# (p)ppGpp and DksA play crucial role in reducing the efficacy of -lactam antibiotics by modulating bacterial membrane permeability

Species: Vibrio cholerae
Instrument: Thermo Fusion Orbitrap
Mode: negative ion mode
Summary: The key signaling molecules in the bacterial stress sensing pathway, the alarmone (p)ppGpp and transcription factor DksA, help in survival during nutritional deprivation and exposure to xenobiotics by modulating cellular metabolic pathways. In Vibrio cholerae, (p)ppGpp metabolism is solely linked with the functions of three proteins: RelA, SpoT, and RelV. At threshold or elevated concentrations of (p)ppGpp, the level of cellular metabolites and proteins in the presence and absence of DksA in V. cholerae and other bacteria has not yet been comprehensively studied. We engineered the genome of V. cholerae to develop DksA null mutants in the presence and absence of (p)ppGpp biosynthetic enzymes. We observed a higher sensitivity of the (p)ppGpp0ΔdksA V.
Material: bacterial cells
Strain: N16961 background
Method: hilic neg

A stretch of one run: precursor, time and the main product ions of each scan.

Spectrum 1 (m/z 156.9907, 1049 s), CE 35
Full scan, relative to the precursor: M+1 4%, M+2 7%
mz: [59.0135]
intensity: [100]

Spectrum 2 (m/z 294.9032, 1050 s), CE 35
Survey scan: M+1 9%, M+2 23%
mz: [55.0266, 59.0135, 82.9050, 156.9901, 165.0061, 216.1843, 292.7981]
intensity: [12, 100, 12, 17, 12, 13, 12]

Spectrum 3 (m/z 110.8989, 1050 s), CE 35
mz: [50.0966, 50.2858, 76.1917, 76.8036, 82.2622, 83.5819, 85.5226, 88.8709]
intensity: [94, 94, 100, 89, 84, 94, 83, 96]

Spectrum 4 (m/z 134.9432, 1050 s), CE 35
mz: [59.0134, 60.9409, 88.9902, 92.0253, 99.9250]
intensity: [100, 61, 54, 60, 80]

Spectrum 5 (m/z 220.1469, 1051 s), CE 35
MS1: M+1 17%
mz: [59.0135, 148.0526, 201.1004, 205.1232, 220.1468]
intensity: [34, 31, 19, 30, 100]

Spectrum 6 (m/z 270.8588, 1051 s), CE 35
mz: [59.0135, 60.2448, 61.7188, 77.7048, 80.2036, 96.5304, 110.9089, 114.1620, 117.6659, 141.6818, 173.5547, 227.9060]
intensity: [100, 52, 46, 47, 48, 49, 60, 49, 58, 53, 86, 50]

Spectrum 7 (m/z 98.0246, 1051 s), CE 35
mz: [55.6278, 56.5095, 57.8534, 62.7389, 62.9520, 63.0540, 71.8868, 72.6252]
intensity: [86, 93, 93, 85, 88, 88, 88, 100]

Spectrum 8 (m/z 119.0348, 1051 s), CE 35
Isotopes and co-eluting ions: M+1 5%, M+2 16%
mz: [59.0135]
intensity: [100]

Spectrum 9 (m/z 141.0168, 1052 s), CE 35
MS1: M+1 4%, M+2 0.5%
mz: [59.0135]
intensity: [100]

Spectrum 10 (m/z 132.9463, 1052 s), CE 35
mz: [59.0136, 62.6100, 66.3153, 66.7906, 68.6508, 70.8132, 70.8155, 83.1933, 98.7486, 102.9971, 119.7447, 120.7521, 123.5161]
intensity: [100, 18, 14, 17, 19, 17, 21, 17, 17, 16, 17, 17, 19]

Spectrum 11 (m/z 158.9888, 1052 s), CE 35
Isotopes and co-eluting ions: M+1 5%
mz: [59.0135, 61.0177]
intensity: [100, 4]

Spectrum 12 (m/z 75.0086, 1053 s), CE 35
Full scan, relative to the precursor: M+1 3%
mz: [50.1674, 61.9820, 62.4099, 65.4056, 65.5457, 71.4452, 75.0083]
intensity: [25, 23, 23, 21, 26, 22, 100]
